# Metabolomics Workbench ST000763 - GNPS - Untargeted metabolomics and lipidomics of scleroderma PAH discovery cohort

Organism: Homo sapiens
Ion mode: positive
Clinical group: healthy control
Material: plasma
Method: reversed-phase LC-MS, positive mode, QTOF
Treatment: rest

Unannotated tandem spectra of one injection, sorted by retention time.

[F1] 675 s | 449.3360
[449.337, 100]
[59.063, 40]
[350.341, 9]
[102.128, 6]
[88.115, 4]
[366.217, 2]
[368.338, 2]
[320.198, 2]
[366.165, 1]
[362.243, 1]
[348.204, 1]
[84.083, 1]
[414.292, 1]
[407.189, 1]

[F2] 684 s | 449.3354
[449.339, 100]
[59.063, 52]
[350.342, 5]
[366.181, 2]
[88.113, 2]
[102.129, 2]
[348.186, 1]
[414.313, 1]
[366.249, 1]
[362.211, 1]
[220.955, 1]
[366.206, 1]
[149.020, 1]
[284.980, 1]

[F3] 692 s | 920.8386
[920.835, 100]
[623.574, 72]
[647.575, 25]
[369.352, 11]
[903.816, 3]
[535.468, 3]
[621.566, 2]
[473.441, 2]
[367.336, 2]
[647.637, 1]
[161.129, 1]
[621.617, 1]

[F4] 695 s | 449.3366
[449.339, 100]
[59.063, 47]
[350.342, 6]
[102.128, 3]
[388.985, 3]
[88.114, 1]
[362.211, 1]
[366.183, 1]
[366.211, 1]
[389.250, 1]
[414.343, 1]
[337.152, 1]
[366.149, 1]
[366.237, 1]

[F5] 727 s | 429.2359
[429.240, 100]
[165.091, 43]
[88.114, 10]
[102.128, 8]
[163.111, 7]
[205.124, 7]
[177.092, 6]
[383.334, 5]
[411.361, 5]
[103.132, 4]
[149.094, 4]
[191.106, 4]
[371.160, 4]
[219.136, 4]

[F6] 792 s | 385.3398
[385.341, 100]
[88.114, 34]
[102.128, 13]
[368.391, 13]
[298.223, 12]
[367.338, 12]
[298.176, 11]
[59.064, 7]
[325.016, 6]
[324.327, 5]
[368.275, 4]
[197.129, 3]
[264.956, 3]
[256.123, 3]

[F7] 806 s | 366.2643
[279.093, 100]
[88.113, 64]
[366.264, 24]
[201.046, 10]
[223.108, 4]
[331.252, 4]
[324.195, 3]
[279.182, 2]
[282.183, 2]
[102.129, 1]
[84.081, 1]
[283.175, 1]
[181.060, 1]
[283.142, 1]

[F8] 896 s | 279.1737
[98.976, 100]
[159.032, 74]
[149.023, 67]
[158.996, 48]
[201.046, 30]
[88.113, 26]
[219.054, 22]
[219.090, 20]
[205.086, 7]
[158.012, 5]
[121.029, 3]
[219.017, 3]
[173.051, 3]
[54.988, 2]

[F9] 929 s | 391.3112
[149.024, 100]
[167.034, 13]
[279.159, 8]
[71.088, 3]
[113.133, 2]
[261.148, 2]
[57.073, 2]
[121.029, 2]

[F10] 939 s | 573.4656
[573.463, 100]
[59.064, 19]
[538.324, 2]
[556.423, 2]
[453.183, 2]
[538.505, 1]
[415.272, 1]
[183.174, 1]
[513.175, 1]
[88.114, 1]
[455.222, 1]
[384.322, 1]
[513.228, 1]
[252.987, 1]

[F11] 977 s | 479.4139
[88.114, 100]
[89.117, 23]
[88.077, 1]
[413.266, 1]

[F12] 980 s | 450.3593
[59.063, 100]
[88.114, 16]
[60.065, 13]
[60.084, 10]
[391.283, 8]
[367.203, 7]
[102.129, 6]
[365.104, 6]
[149.023, 6]
[363.208, 6]
[351.341, 5]
[433.210, 3]
[84.080, 3]
[350.341, 2]

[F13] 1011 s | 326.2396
[88.113, 100]
[309.228, 16]
[265.957, 8]
[239.151, 8]
[89.117, 7]
[181.014, 7]
[265.990, 6]
[225.123, 5]
[107.967, 4]
[102.128, 4]
[241.190, 4]
[284.161, 3]
[84.083, 3]
[171.113, 3]

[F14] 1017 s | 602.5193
[602.515, 100]
[88.113, 39]
[88.077, 3]
[525.215, 2]
[385.321, 1]
[413.262, 1]
[417.257, 1]
[524.811, 1]

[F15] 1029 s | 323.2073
[262.981, 100]
[323.211, 90]
[104.993, 20]
[159.034, 10]
[98.976, 10]
[240.138, 8]
[88.113, 8]
[240.167, 7]
[222.122, 7]
[159.071, 6]
[239.148, 6]
[180.077, 5]
[197.130, 5]
[160.979, 5]

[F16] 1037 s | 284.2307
[88.113, 100]
[284.232, 60]
[197.133, 11]
[199.180, 10]
[201.160, 6]
[242.149, 6]
[239.148, 5]
[225.122, 5]
[267.165, 5]
[165.004, 4]
[224.028, 4]
[127.087, 4]
[155.085, 4]
[114.961, 3]

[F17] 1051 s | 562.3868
[88.114, 100]
[545.400, 14]
[413.266, 8]
[102.129, 7]
[527.294, 5]
[545.334, 4]
[502.126, 4]
[475.275, 3]
[475.298, 3]

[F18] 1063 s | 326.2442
[88.113, 100]
[326.247, 99]
[309.227, 15]
[265.954, 11]
[239.147, 10]
[265.991, 7]
[89.116, 6]
[107.968, 5]
[181.014, 5]
[267.141, 4]
[165.005, 3]
[225.166, 3]
[241.188, 3]
[102.129, 3]

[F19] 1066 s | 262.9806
[262.981, 100]
[143.055, 41]
[104.993, 40]
[203.113, 28]
[101.009, 25]
[203.076, 18]
[82.999, 16]
[143.019, 15]
[101.951, 7]
[180.978, 7]
[162.007, 6]
[142.977, 5]
[132.138, 5]
[203.033, 4]

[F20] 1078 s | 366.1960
[279.093, 100]
[366.200, 48]
[88.113, 30]
[201.047, 9]
[223.108, 9]
[282.181, 9]
[265.131, 6]
[181.063, 5]
[283.211, 4]
[324.192, 4]
[100.113, 4]
[223.075, 4]
[84.082, 3]
[237.132, 3]

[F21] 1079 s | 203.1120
[82.999, 100]
[143.056, 88]
[101.009, 69]
[203.111, 36]
[143.018, 24]
[128.954, 6]
[173.106, 6]
[111.006, 5]
[143.034, 5]
[161.071, 5]
[102.130, 4]
[162.036, 4]
[101.950, 4]
[102.093, 4]

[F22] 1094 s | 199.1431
[199.144, 100]
[157.976, 47]
[98.976, 37]
[158.012, 26]
[98.963, 23]
[157.138, 15]
[116.949, 13]
[157.097, 12]
[115.051, 12]
[180.972, 6]
[97.993, 6]
[139.086, 5]
[158.045, 5]
[113.982, 5]

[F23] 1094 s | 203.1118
[83.000, 100]
[143.056, 74]
[101.010, 56]
[203.113, 49]
[143.019, 20]
[161.063, 18]
[161.097, 10]
[173.102, 7]
[101.950, 7]
[121.069, 6]
[186.107, 5]
[85.000, 4]
[143.034, 3]
[119.020, 3]

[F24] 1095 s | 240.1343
[240.134, 100]
[127.086, 57]
[85.041, 21]
[180.978, 12]
[223.115, 8]
[195.121, 7]
[198.085, 7]
[88.114, 5]
[114.029, 5]
[197.092, 4]
[84.084, 4]
[198.118, 4]
[181.136, 4]
[156.078, 3]
